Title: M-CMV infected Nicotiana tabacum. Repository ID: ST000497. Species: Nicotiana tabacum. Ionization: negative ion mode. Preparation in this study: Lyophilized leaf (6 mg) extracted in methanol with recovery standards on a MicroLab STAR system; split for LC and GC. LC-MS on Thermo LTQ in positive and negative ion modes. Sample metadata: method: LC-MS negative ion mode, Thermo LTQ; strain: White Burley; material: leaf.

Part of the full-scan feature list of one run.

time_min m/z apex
4.92 801.3 1.9e3
4.92 359.4 1.5e3
4.92 361.2 1.4e3
4.92 440.9 1.2e3
4.92 628.8 1.0e3
4.92 314.4 9.2e2
4.92 567.3 8.0e2
4.92 364.4 7.6e2
4.92 96.1 6.3e2
4.92 559.2 6.3e2
4.92 804.7 6.2e2
4.92 609.6 6.0e2
4.92 642.9 5.8e2
4.93 344.6 1.8e3
4.93 759.4 1.3e3
4.93 647.6 1.0e3
4.93 206.2 9.6e2
4.93 704.5 9.5e2
4.93 711.5 9.4e2
4.93 342.5 8.2e2
4.93 646.5 7.4e2
4.93 832.8 5.9e2
4.93 732.3 5.8e2
4.94 263.2 4.5e3
4.94 715.1 2.0e3
4.94 557.4 1.2e3
4.94 389.0 1.1e3
4.94 794.5 8.6e2
4.94 585.3 8.0e2
4.94 648.7 8.0e2
4.94 660.4 6.5e2
4.94 816.7 6.2e2
4.94 524.4 6.1e2
4.94 817.8 5.9e2
4.94 434.4 5.9e2
4.95 435.4 1.9e3
4.95 411.1 1.2e3
4.95 238.3 9.1e2
4.95 582.5 8.1e2
4.95 641.3 7.6e2
